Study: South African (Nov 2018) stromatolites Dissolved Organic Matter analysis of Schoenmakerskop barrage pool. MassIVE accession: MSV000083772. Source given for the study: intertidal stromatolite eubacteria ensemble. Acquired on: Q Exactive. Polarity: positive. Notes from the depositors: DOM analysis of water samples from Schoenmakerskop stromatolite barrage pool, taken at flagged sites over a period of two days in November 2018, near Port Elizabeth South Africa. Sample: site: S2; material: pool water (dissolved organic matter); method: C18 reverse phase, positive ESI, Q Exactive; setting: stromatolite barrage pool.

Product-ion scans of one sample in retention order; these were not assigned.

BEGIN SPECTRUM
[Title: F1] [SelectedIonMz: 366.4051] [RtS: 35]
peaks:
232.928 : 9999
250.939 : 6318
84.960 : 1909
176.938 : 1544
236.921 : 1538
204.933 : 1529
214.917 : 1432
234.961 : 1191
362.886 : 1115
254.931 : 1102
90.977 : 998
158.928 : 921
222.943 : 910
216.951 : 903
233.932 : 637
194.949 : 544
186.923 : 506
255.945 : 380
251.942 : 376
102.970 : 352
208.926 : 325
END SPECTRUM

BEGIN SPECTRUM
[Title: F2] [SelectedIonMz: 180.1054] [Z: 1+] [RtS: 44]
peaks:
180.105 : 9999
120.878 : 1431
96.995 : 1412
116.002 : 771
97.991 : 695
134.012 : 215
84.960 : 207
162.091 : 168
115.006 : 157
141.970 : 95
121.032 : 94
138.058 : 90
78.984 : 86
88.953 : 76
156.995 : 75
88.039 : 60
162.007 : 56
102.970 : 55
162.076 : 52
134.096 : 51
END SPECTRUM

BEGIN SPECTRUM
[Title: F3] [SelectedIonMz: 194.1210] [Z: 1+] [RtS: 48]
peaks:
194.121 : 9999
96.995 : 2160
170.973 : 1389
176.110 : 1117
141.970 : 845
142.978 : 451
82.933 : 242
120.878 : 197
118.954 : 195
156.957 : 180
108.961 : 178
115.006 : 174
147.957 : 166
78.984 : 137
84.960 : 95
122.019 : 89
119.962 : 68
120.011 : 67
END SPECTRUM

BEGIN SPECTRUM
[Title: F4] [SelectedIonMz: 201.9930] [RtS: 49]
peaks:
148.018 : 9999
97.008 : 8061
130.008 : 6904
120.024 : 3115
84.960 : 2265
178.987 : 1540
78.997 : 1284
97.991 : 1160
133.017 : 1047
161.012 : 1000
116.002 : 853
179.023 : 841
151.028 : 671
102.970 : 556
192.055 : 432
160.975 : 396
120.981 : 387
197.000 : 333
171.034 : 322
168.992 : 320
END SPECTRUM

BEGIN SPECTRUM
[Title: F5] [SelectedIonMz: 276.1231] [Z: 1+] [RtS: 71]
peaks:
276.121 : 9999
216.123 : 2394
102.055 : 666
232.111 : 348
232.148 : 343
258.114 : 318
115.075 : 297
143.118 : 291
162.076 : 240
138.055 : 239
85.029 : 230
230.116 : 213
84.044 : 204
86.096 : 165
116.070 : 164
248.128 : 130
159.077 : 118
212.107 : 112
136.062 : 109
259.108 : 109
97.065 : 103
258.136 : 103
259.070 : 103
186.128 : 103
258.086 : 101
214.121 : 98
231.112 : 98
126.091 : 96
230.082 : 94
173.129 : 93
212.071 : 92
184.091 : 91
168.102 : 91
203.094 : 90
168.066 : 85
126.055 : 84
END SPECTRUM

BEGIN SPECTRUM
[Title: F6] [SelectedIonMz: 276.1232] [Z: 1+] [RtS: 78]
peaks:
276.125 : 9999
138.055 : 6035
216.123 : 3071
144.066 : 1269
168.065 : 1045
126.055 : 954
102.055 : 846
186.076 : 718
84.044 : 433
98.060 : 407
115.075 : 330
258.113 : 299
96.044 : 295
116.071 : 289
162.076 : 259
230.115 : 254
97.065 : 208
173.129 : 202
232.108 : 201
END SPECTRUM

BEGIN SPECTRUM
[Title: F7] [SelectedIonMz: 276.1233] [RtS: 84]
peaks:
276.125 : 9999
138.055 : 5107
216.123 : 2198
144.065 : 1071
168.066 : 947
126.055 : 806
186.076 : 705
102.055 : 610
84.044 : 348
98.060 : 342
258.114 : 331
115.076 : 308
173.128 : 255
96.044 : 253
232.149 : 207
162.076 : 201
216.103 : 199
230.119 : 189
116.071 : 181
END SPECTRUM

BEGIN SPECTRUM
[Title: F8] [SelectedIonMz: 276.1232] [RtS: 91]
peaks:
276.125 : 9999
138.055 : 3381
168.065 : 690
144.066 : 672
126.055 : 545
186.076 : 430
216.123 : 411
258.114 : 307
230.116 : 243
173.129 : 228
98.060 : 212
216.102 : 189
84.045 : 182
232.147 : 173
96.044 : 161
232.108 : 154
258.085 : 143
85.028 : 132
102.055 : 124
86.097 : 121
259.109 : 118
186.128 : 113
84.081 : 111
232.132 : 107
END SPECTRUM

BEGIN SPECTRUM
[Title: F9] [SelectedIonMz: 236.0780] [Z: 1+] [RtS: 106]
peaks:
236.075 : 9999
193.059 : 9460
218.067 : 8535
190.072 : 3172
194.067 : 1612
201.041 : 1511
218.114 : 771
165.065 : 708
176.045 : 582
191.057 : 501
173.046 : 494
163.062 : 491
208.046 : 488
208.096 : 478
180.052 : 457
190.121 : 399
207.075 : 363
148.051 : 314
164.057 : 309
148.075 : 296
175.062 : 292
END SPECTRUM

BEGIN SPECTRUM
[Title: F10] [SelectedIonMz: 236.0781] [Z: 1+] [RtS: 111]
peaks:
236.076 : 9999
193.059 : 9248
218.067 : 7826
190.072 : 3199
194.067 : 1432
201.041 : 1399
218.118 : 680
165.065 : 593
176.045 : 512
191.057 : 512
208.046 : 504
180.052 : 460
173.046 : 451
163.061 : 419
190.120 : 357
219.051 : 340
148.051 : 320
208.095 : 294
END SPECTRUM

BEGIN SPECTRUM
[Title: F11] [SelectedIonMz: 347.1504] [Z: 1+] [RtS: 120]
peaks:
329.142 : 9999
259.110 : 2604
273.126 : 1890
300.113 : 1823
149.071 : 1545
286.134 : 1417
86.097 : 1187
303.137 : 1137
150.079 : 1024
260.119 : 795
303.174 : 670
272.118 : 664
330.127 : 651
285.125 : 617
301.149 : 569
287.103 : 527
313.097 : 506
284.118 : 496
276.114 : 470
84.081 : 456
111.044 : 437
283.107 : 420
269.093 : 396
312.112 : 386
301.117 : 384
285.160 : 370
258.103 : 356
98.060 : 337
311.102 : 320
186.168 : 317
306.124 : 313
287.138 : 307
185.164 : 306
259.143 : 301
END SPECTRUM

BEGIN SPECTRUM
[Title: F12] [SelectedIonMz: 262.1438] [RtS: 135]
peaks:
262.145 : 9999
173.071 : 4704
216.114 : 4509
244.109 : 4414
218.129 : 4167
217.061 : 1622
189.066 : 1186
191.082 : 906
145.076 : 723
146.084 : 539
152.057 : 485
244.135 : 418
198.131 : 254
204.101 : 251
86.097 : 152
END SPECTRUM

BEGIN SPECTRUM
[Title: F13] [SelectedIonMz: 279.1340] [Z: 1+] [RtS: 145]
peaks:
279.136 : 9999
136.076 : 2303
116.071 : 2289
261.124 : 1435
233.129 : 442
261.087 : 407
219.113 : 362
149.023 : 358
235.144 : 349
146.060 : 229
262.110 : 204
158.061 : 176
91.054 : 159
243.114 : 159
233.095 : 147
119.049 : 141
217.133 : 141
219.076 : 114
179.082 : 112
215.119 : 111
147.044 : 109
251.101 : 105
120.081 : 104
235.108 : 96
81.034 : 90
114.055 : 88
166.086 : 87
234.112 : 84
85.028 : 81
247.108 : 81
193.097 : 80
251.142 : 79
217.098 : 77
220.097 : 77
129.054 : 75
97.029 : 74
END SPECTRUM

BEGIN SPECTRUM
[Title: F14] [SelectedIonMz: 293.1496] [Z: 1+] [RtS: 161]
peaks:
293.152 : 9999
177.055 : 1878
275.139 : 1714
247.144 : 551
275.104 : 480
276.125 : 293
263.096 : 273
145.028 : 226
249.159 : 216
257.129 : 213
247.109 : 181
205.097 : 159
155.118 : 144
231.149 : 143
262.088 : 127
233.093 : 125
231.113 : 115
229.134 : 113
136.076 : 112
257.093 : 110
261.123 : 101
81.034 : 101
222.070 : 96
233.128 : 95
249.121 : 92
276.088 : 90
219.150 : 90
86.096 : 85
229.100 : 84
100.076 : 75
84.081 : 75
201.124 : 73
243.076 : 73
265.118 : 66
182.081 : 66
219.114 : 62
END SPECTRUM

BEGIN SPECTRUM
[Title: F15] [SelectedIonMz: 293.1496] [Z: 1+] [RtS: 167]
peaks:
293.151 : 9999
177.055 : 2541
275.140 : 1697
136.076 : 1194
247.108 : 904
182.081 : 886
165.055 : 538
275.104 : 496
247.145 : 459
84.045 : 458
145.028 : 372
276.125 : 360
257.128 : 197
249.159 : 195
231.149 : 172
153.102 : 159
202.086 : 151
233.092 : 151
231.114 : 150
158.060 : 141
257.093 : 136
205.098 : 131
249.122 : 127
100.076 : 127
219.149 : 116
233.128 : 114
125.071 : 109
229.135 : 94
153.066 : 93
107.049 : 89
229.101 : 88
119.049 : 88
276.091 : 86
219.113 : 77
END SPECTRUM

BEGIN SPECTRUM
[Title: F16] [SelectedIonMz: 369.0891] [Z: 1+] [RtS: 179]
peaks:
111.044 : 9999
251.032 : 1337
195.003 : 1000
83.049 : 496
182.081 : 457
164.071 : 456
101.060 : 414
END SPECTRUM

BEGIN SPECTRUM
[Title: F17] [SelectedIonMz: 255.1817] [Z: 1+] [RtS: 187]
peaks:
135.117 : 9999
238.155 : 6029
212.176 : 5558
195.149 : 5194
181.069 : 3346
209.129 : 2949
126.128 : 2399
180.065 : 1565
107.086 : 1520
93.070 : 1346
138.128 : 1040
237.160 : 1031
237.129 : 975
109.101 : 964
163.058 : 947
178.123 : 933
227.139 : 880
191.069 : 874
194.081 : 800
169.133 : 786
152.143 : 747
209.081 : 705
177.090 : 703
238.108 : 686
209.164 : 659
163.075 : 659
191.105 : 612
219.100 : 569
167.070 : 568
162.055 : 560
237.073 : 548
135.081 : 534
219.065 : 526
149.096 : 522
181.133 : 520
121.065 : 491
END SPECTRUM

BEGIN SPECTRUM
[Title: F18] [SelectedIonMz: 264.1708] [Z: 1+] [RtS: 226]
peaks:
143.081 : 9999
114.055 : 9836
193.133 : 7607
176.107 : 5055
122.096 : 4571
105.070 : 4431
116.071 : 3480
121.084 : 2565
246.113 : 2526
120.081 : 2011
117.074 : 1690
218.115 : 1290
232.116 : 1073
250.091 : 1055
246.076 : 1027
202.122 : 901
246.152 : 860
235.144 : 852
164.107 : 753
204.101 : 718
218.080 : 667
160.075 : 649
220.131 : 574
89.071 : 519
247.144 : 480
200.107 : 452
228.102 : 430
188.071 : 412
236.125 : 411
126.055 : 406
175.124 : 369
192.138 : 354
190.085 : 337
218.155 : 309
END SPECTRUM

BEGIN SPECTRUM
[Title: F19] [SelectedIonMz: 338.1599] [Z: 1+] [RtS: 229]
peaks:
320.150 : 9999
338.162 : 8427
274.143 : 2917
180.065 : 2229
302.140 : 1731
154.050 : 1434
292.156 : 1154
168.065 : 957
226.123 : 951
243.125 : 778
320.114 : 767
256.097 : 457
278.140 : 442
320.188 : 414
228.102 : 393
321.134 : 363
182.081 : 354
214.086 : 330
95.085 : 320
292.121 : 320
260.126 : 316
END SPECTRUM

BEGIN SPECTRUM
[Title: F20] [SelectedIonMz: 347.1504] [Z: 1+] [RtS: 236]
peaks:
329.142 : 9999
301.148 : 1291
301.116 : 488
173.071 : 451
315.135 : 420
303.171 : 412
283.133 : 383
330.134 : 333
283.108 : 315
END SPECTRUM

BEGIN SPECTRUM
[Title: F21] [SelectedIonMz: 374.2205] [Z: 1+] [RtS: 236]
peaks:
145.068 : 9999
95.016 : 6673
147.047 : 4352
189.094 : 3567
321.173 : 2494
77.006 : 1750
233.120 : 1709
356.154 : 956
339.144 : 655
191.073 : 648
356.116 : 622
339.107 : 605
121.031 : 563
165.057 : 479
328.157 : 416
321.097 : 395
321.134 : 390
293.102 : 339
END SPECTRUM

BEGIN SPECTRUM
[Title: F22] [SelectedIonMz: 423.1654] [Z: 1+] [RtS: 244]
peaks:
423.162 : 9999
405.162 : 5122
359.151 : 4030
341.139 : 3828
387.147 : 3591
405.117 : 3454
299.129 : 2883
406.152 : 2649
377.166 : 2556
361.166 : 2514
302.129 : 2507
359.108 : 2488
253.123 : 2225
313.144 : 2184
271.131 : 1953
377.116 : 1941
281.118 : 1940
285.112 : 1932
227.106 : 1915
243.102 : 1905
388.145 : 1897
225.128 : 1842
163.075 : 1794
313.107 : 1792
159.080 : 1770
331.152 : 1766
229.123 : 1755
269.118 : 1717
111.044 : 1694
387.107 : 1693
95.049 : 1665
331.122 : 1660
271.099 : 1638
239.107 : 1629
317.104 : 1629
161.096 : 1617
END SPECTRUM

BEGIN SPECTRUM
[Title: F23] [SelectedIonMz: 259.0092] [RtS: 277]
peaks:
227.118 : 9999
213.983 : 854
184.100 : 476
199.124 : 456
END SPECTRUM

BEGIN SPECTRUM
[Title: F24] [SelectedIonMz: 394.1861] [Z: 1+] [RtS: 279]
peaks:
394.190 : 9999
377.160 : 7055
359.149 : 6459
341.139 : 2988
376.142 : 2900
376.178 : 2900
313.143 : 2683
331.155 : 2627
271.133 : 2070
377.121 : 1855
359.112 : 1726
348.146 : 1712
331.118 : 1638
330.137 : 1627
295.133 : 1592
299.129 : 1517
285.148 : 1278
358.170 : 1241
225.128 : 1193
211.112 : 1145
317.139 : 1120
253.122 : 1115
358.131 : 1105
313.107 : 1098
229.121 : 1039
330.173 : 985
86.097 : 954
239.107 : 939
348.183 : 873
267.138 : 852
341.101 : 842
227.107 : 829
243.139 : 825
323.126 : 824
109.065 : 823
201.091 : 822
END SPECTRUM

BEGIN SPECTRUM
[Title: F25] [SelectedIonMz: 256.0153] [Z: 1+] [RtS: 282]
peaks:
238.099 : 9999
256.015 : 1086
167.049 : 1058
166.042 : 894
139.031 : 815
131.073 : 561
184.052 : 515
167.027 : 300
END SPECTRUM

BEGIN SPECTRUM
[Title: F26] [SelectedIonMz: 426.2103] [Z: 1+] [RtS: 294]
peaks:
141.066 : 9999
269.124 : 4367
409.187 : 2306
299.135 : 1766
391.140 : 796
363.145 : 468
113.071 : 443
345.134 : 397
373.129 : 393
391.178 : 303
END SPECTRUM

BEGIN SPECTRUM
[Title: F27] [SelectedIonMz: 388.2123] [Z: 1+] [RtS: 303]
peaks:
388.215 : 9999
370.170 : 576
353.161 : 565
335.151 : 551
370.129 : 543
289.145 : 327
353.124 : 317
307.119 : 312
325.130 : 300
307.156 : 295
109.065 : 280
370.210 : 258
317.139 : 254
123.081 : 242
107.086 : 233
342.136 : 231
86.097 : 216
135.080 : 214
352.156 : 212
93.070 : 203
121.101 : 203
165.091 : 203
147.080 : 197
83.049 : 195
371.123 : 193
137.096 : 188
190.086 : 185
99.044 : 184
95.049 : 183
149.096 : 181
342.170 : 180
125.060 : 174
161.096 : 174
139.075 : 174
279.125 : 173
324.165 : 172
END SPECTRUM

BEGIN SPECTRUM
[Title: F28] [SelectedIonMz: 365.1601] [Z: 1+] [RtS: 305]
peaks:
365.157 : 9999
347.150 : 7665
301.143 : 6547
259.133 : 5004
217.086 : 4572
121.065 : 4536
329.139 : 4399
283.133 : 3181
319.155 : 3152
285.149 : 3025
167.070 : 2856
241.122 : 2383
287.128 : 2212
269.117 : 2198
139.075 : 2142
255.138 : 2113
161.096 : 1595
93.070 : 1565
119.086 : 1561
173.096 : 1544
135.080 : 1525
140.107 : 1503
329.176 : 1474
187.112 : 1470
273.149 : 1461
213.127 : 1454
311.128 : 1449
199.112 : 1384
157.101 : 1382
305.139 : 1343
348.146 : 1326
189.091 : 1315
151.075 : 1311
347.112 : 1274
203.106 : 1252
107.086 : 1232
END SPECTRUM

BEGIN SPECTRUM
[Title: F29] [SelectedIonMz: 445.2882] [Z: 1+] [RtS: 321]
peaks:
427.182 : 9999
89.060 : 8364
410.148 : 5224
381.176 : 4775
109.065 : 4715
135.080 : 4502
107.086 : 4222
123.080 : 4077
173.096 : 4007
409.168 : 3975
137.060 : 3855
151.075 : 3827
163.075 : 3827
399.184 : 3682
86.096 : 3625
191.107 : 3617
119.085 : 3587
93.070 : 3582
381.135 : 3370
131.086 : 3332
95.049 : 3307
363.160 : 3187
161.096 : 3180
321.148 : 3165
97.065 : 3095
121.101 : 3047
83.049 : 3045
159.081 : 3030
111.081 : 3027
189.091 : 3010
145.101 : 3000
133.101 : 2972
81.070 : 2952
367.155 : 2927
187.112 : 2907
149.096 : 2897
END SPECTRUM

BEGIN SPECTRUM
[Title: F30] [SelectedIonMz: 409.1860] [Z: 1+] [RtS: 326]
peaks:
205.122 : 9999
409.181 : 6533
345.170 : 5810
233.117 : 4575
391.175 : 4531
373.165 : 3877
161.132 : 3711
327.159 : 3120
149.096 : 2710
123.044 : 2688
215.107 : 2644
391.136 : 2462
133.101 : 2424
187.112 : 2253
125.060 : 2198
113.060 : 2175
151.075 : 2018
345.133 : 1959
123.080 : 1910
177.091 : 1893
299.164 : 1849
285.149 : 1792
374.169 : 1784
109.065 : 1772
373.126 : 1691
355.154 : 1645
171.117 : 1642
309.148 : 1634
363.139 : 1626
107.085 : 1618
189.127 : 1617
95.086 : 1614
119.086 : 1603
392.181 : 1589
159.117 : 1584
203.107 : 1539
END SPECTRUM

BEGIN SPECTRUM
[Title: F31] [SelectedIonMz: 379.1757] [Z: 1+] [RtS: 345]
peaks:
379.172 : 9999
361.165 : 6342
343.154 : 5214
315.159 : 4460
297.149 : 2805
333.170 : 2486
255.138 : 2406
283.133 : 2289
301.143 : 2149
269.154 : 2062
273.149 : 1980
361.126 : 1952
107.086 : 1692
227.143 : 1642
109.065 : 1576
333.133 : 1566
287.164 : 1550
319.153 : 1549
133.101 : 1510
123.080 : 1503
241.123 : 1489
362.161 : 1479
145.101 : 1445
149.096 : 1444
177.091 : 1413
119.085 : 1402
161.096 : 1390
215.107 : 1385
325.143 : 1361
213.127 : 1359
121.101 : 1340
269.118 : 1334
171.117 : 1333
229.121 : 1328
187.112 : 1321
173.096 : 1305
END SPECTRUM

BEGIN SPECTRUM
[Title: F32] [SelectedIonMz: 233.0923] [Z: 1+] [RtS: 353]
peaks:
189.102 : 9999
233.095 : 7182
205.097 : 5024
187.087 : 2461
161.107 : 1282
86.097 : 1131
159.092 : 941
173.096 : 922
145.101 : 898
187.112 : 889
215.142 : 807
159.117 : 753
215.068 : 690
215.108 : 666
131.086 : 637
135.080 : 559
105.070 : 543
173.132 : 539
187.148 : 536
119.085 : 531
176.954 : 484
191.105 : 473
175.112 : 460
133.101 : 445
159.080 : 415
123.080 : 412
157.101 : 370
107.085 : 369
81.070 : 366
95.086 : 365
147.117 : 340
149.096 : 334
91.054 : 333
109.101 : 327
109.065 : 324
197.133 : 320
END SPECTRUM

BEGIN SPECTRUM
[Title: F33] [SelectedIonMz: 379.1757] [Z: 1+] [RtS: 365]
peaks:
379.172 : 9999
361.164 : 7704
315.159 : 5468
343.154 : 5463
333.170 : 3491
297.149 : 3276
255.138 : 2859
273.149 : 2744
362.166 : 2556
301.144 : 2412
109.065 : 2407
269.154 : 2391
107.086 : 2302
123.080 : 2226
287.164 : 2180
135.080 : 2157
325.144 : 2154
161.096 : 2121
361.126 : 1896
109.101 : 1858
121.101 : 1841
175.112 : 1835
173.096 : 1825
171.117 : 1820
133.101 : 1814
149.096 : 1813
319.154 : 1798
227.143 : 1763
344.154 : 1750
273.113 : 1710
95.086 : 1698
189.091 : 1689
203.106 : 1687
213.127 : 1677
145.101 : 1661
231.138 : 1655
END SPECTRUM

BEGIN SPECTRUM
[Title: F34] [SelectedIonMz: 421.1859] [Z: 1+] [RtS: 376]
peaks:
403.173 : 9999
357.170 : 7844
385.162 : 6847
375.183 : 5578
339.159 : 5505
107.085 : 4846
297.149 : 4330
149.096 : 4302
135.080 : 4267
95.086 : 4194
404.176 : 4166
123.080 : 3776
189.090 : 3751
343.154 : 3720
187.112 : 3689
121.101 : 3605
175.112 : 3594
119.085 : 3556
311.164 : 3479
109.065 : 3425
315.159 : 3408
105.070 : 3331
385.210 : 3239
161.096 : 3230
386.164 : 3194
95.049 : 3192
191.106 : 3187
269.153 : 3157
81.070 : 3141
255.139 : 3108
151.075 : 3059
145.101 : 3042
139.075 : 3007
173.096 : 3007
157.101 : 2998
175.076 : 2956
END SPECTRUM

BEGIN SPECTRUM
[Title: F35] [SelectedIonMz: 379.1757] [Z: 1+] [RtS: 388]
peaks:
379.173 : 9999
315.159 : 7792
361.165 : 6606
333.170 : 4563
343.154 : 4494
297.149 : 4170
269.154 : 3530
273.148 : 3178
255.138 : 3100
109.065 : 2959
362.164 : 2951
301.144 : 2671
121.101 : 2610
287.164 : 2436
119.085 : 2357
95.049 : 2318
107.086 : 2309
135.080 : 2303
217.122 : 2286
95.086 : 2268
123.080 : 2268
145.101 : 2215
227.143 : 2198
245.154 : 2160
149.096 : 2142
171.117 : 2136
175.112 : 2130
161.096 : 2120
133.101 : 2060
157.102 : 2052
121.065 : 2032
319.154 : 2030
344.155 : 2020
361.200 : 2013
343.191 : 1994
199.112 : 1904
END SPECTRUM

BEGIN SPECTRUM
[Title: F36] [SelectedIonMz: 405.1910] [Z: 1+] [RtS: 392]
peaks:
405.195 : 9999
387.181 : 6445
341.175 : 4375
359.186 : 3252
369.170 : 3235
107.086 : 2474
387.142 : 2445
109.065 : 2381
327.160 : 2372
135.081 : 2149
95.086 : 2066
119.085 : 2065
323.164 : 2046
123.080 : 2036
299.164 : 2035
121.101 : 2001
359.148 : 1972
281.154 : 1965
295.169 : 1935
187.112 : 1893
369.207 : 1882
173.096 : 1870
161.096 : 1859
145.101 : 1747
149.096 : 1731
388.182 : 1677
313.143 : 1642
171.117 : 1626
313.181 : 1615
351.159 : 1601
253.158 : 1594
341.138 : 1590
285.149 : 1576
159.117 : 1565
109.101 : 1556
93.070 : 1548
END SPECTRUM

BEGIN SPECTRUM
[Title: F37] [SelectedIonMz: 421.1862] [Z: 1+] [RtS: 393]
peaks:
403.171 : 9999
357.170 : 5576
385.159 : 5190
339.159 : 5131
123.080 : 4738
404.173 : 4697
375.181 : 4492
107.085 : 4350
386.163 : 4274
145.101 : 4199
161.096 : 4123
135.080 : 4006
297.149 : 3921
403.215 : 3901
109.065 : 3874
151.075 : 3840
121.101 : 3764
119.086 : 3762
133.101 : 3650
269.154 : 3584
149.096 : 3579
311.164 : 3562
385.210 : 3515
95.085 : 3352
81.070 : 3310
315.159 : 3283
329.175 : 3259
159.117 : 3193
173.096 : 3166
157.101 : 3049
203.107 : 2983
95.049 : 2973
111.080 : 2934
175.111 : 2922
93.070 : 2905
105.070 : 2888
END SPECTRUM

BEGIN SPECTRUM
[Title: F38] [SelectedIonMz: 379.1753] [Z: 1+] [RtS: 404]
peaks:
379.172 : 9999
361.164 : 8415
315.159 : 5849
343.153 : 4815
333.170 : 4751
362.165 : 4293
269.154 : 3504
297.148 : 3374
273.149 : 3292
107.085 : 3247
109.065 : 3214
344.156 : 3212
135.080 : 3176
343.191 : 3156
113.060 : 3002
287.164 : 2996
295.119 : 2966
119.086 : 2958
361.202 : 2922
145.101 : 2892
95.086 : 2828
123.080 : 2788
161.096 : 2720
301.144 : 2711
133.101 : 2668
175.112 : 2668
255.138 : 2643
187.112 : 2588
319.154 : 2392
259.133 : 2373
171.117 : 2355
173.096 : 2345
149.096 : 2315
109.101 : 2305
93.070 : 2304
95.049 : 2229
END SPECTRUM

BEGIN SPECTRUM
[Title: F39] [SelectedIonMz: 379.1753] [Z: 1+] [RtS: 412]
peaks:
361.164 : 9999
145.086 : 8094
133.101 : 7172
315.159 : 5881
343.154 : 4754
87.044 : 4727
333.170 : 4337
273.148 : 4052
109.065 : 4008
362.160 : 3868
107.086 : 3834
131.107 : 3699
123.080 : 3520
301.144 : 3517
119.086 : 3507
297.148 : 3365
290.092 : 3350
171.117 : 3348
287.164 : 3326
95.086 : 3306
344.156 : 3289
135.080 : 3230
165.055 : 3210
269.154 : 3173
319.154 : 3119
121.101 : 3107
255.138 : 3083
159.117 : 3063
343.190 : 2980
149.096 : 2965
99.044 : 2771
93.070 : 2717
361.202 : 2710
97.065 : 2670
95.049 : 2668
161.096 : 2624
END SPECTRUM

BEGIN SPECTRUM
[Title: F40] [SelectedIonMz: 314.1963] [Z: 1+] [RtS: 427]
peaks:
314.198 : 9999
95.085 : 4902
81.070 : 4819
279.159 : 2119
160.060 : 2060
137.132 : 1907
261.148 : 1286
233.154 : 1052
297.170 : 973
219.138 : 795
107.085 : 788
296.129 : 732
85.029 : 707
121.101 : 683
251.164 : 649
215.143 : 605
155.143 : 569
93.070 : 559
149.096 : 543
243.138 : 526
133.101 : 521
237.149 : 519
109.065 : 510
114.055 : 503
109.101 : 495
83.086 : 485
123.080 : 471
99.044 : 470
296.094 : 469
296.165 : 464
119.085 : 446
167.106 : 438
130.050 : 437
205.123 : 431
159.117 : 430
125.096 : 420
END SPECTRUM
